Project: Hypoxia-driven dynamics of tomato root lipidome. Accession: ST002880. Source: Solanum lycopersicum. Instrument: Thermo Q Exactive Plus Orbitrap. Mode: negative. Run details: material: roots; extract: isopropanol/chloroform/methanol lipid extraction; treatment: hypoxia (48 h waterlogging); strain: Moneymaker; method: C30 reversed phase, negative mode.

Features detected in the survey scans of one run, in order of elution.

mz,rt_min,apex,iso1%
336.856,38.56,4.7e5,13
201.858,38.56,3.9e5,4
256.906,38.56,3.8e5,-
130.928,38.56,3.3e5,-
228.905,38.56,2.5e5,-
242.905,38.56,2.3e5,-
260.899,38.56,2.0e5,-
198.864,38.56,1.7e5,-
115.959,38.56,1.2e5,-
275.895,38.56,1.2e5,-
144.978,38.56,1.1e5,-
115.923,38.56,1.0e5,-
115.878,38.56,1.0e5,-
160.978,38.56,9.6e4,-
363.944,38.56,9.0e4,34
150.888,38.56,7.9e4,-
128.927,38.56,7.8e4,-
202.857,38.56,7.8e4,-
193.038,38.56,7.7e4,-
260.843,38.56,7.6e4,-
259.901,38.59,6.9e5,8
335.912,38.59,3.6e5,28
417.876,38.59,3.5e5,-
216.853,38.59,3.4e5,-
228.853,38.59,1.5e5,-
351.907,38.59,1.4e5,21
379.938,38.59,7.5e4,25
106.917,38.61,7.5e4,-
197.856,38.65,8.1e4,-
100.924,38.66,4.3e5,-
115.915,38.66,1.3e5,-
115.879,38.66,1.2e5,-
144.867,38.66,9.5e4,-
101.940,38.69,1.3e5,-
148.938,38.72,1.0e5,-
115.960,38.72,1.0e5,-
293.176,38.73,1.5e5,20
134.921,38.78,1.3e5,-
144.979,38.78,9.1e4,-
115.915,38.81,1.0e5,-
134.893,38.83,6.3e5,-
117.918,38.84,3.8e5,-
131.914,38.89,2.7e5,-
115.916,38.89,8.1e4,-
115.915,38.90,9.0e4,-
100.924,38.92,2.8e5,-
144.917,38.93,1.1e5,-
144.977,38.93,7.6e4,-
115.960,38.95,8.9e4,14
113.925,38.97,6.6e5,-
117.935,38.97,5.8e5,-
160.917,38.97,3.5e5,-
115.879,39.01,8.9e4,-
144.865,39.01,8.3e4,-
130.928,39.02,2.2e5,-
101.940,39.02,1.3e5,-
115.915,39.02,9.3e4,-
131.914,39.03,2.9e5,-
144.979,39.04,8.0e4,-
115.880,39.09,8.7e4,-
142.928,39.11,7.2e5,-
117.918,39.11,4.0e5,-
100.924,39.12,3.1e5,-
144.917,39.12,9.7e4,-
115.916,39.12,8.5e4,-
144.917,39.13,1.1e5,-
115.960,39.13,8.8e4,-
113.023,39.14,8.0e4,-
134.921,39.18,1.3e5,-
142.928,39.19,6.9e5,-
117.935,39.19,6.1e5,-
115.879,39.19,9.4e4,-
131.034,39.20,1.6e5,-
279.072,39.20,1.0e5,-
112.980,39.20,7.6e4,-
117.918,39.24,3.9e5,-
100.924,39.32,3.4e5,-
193.930,39.34,7.8e4,-
131.914,39.37,2.8e5,-
115.915,39.37,8.3e4,-
113.023,39.38,8.4e4,-
144.928,39.40,9.8e4,-
142.928,39.41,7.1e5,-
117.935,39.41,5.3e5,-
144.865,39.43,7.6e4,-
117.935,39.45,5.0e5,-
115.960,39.45,7.8e4,-
115.916,39.47,8.1e4,-
117.935,39.48,5.3e5,-
115.878,39.51,8.0e4,-
144.917,39.54,7.7e4,-
131.914,39.55,3.0e5,-
136.890,39.55,2.7e5,-
135.894,39.55,9.4e4,-
187.097,39.56,4.8e5,10
173.081,39.56,3.1e5,7
117.018,39.56,2.4e5,-
159.065,39.56,2.1e5,-
128.034,39.56,1.6e5,-
112.998,39.56,1.1e5,-
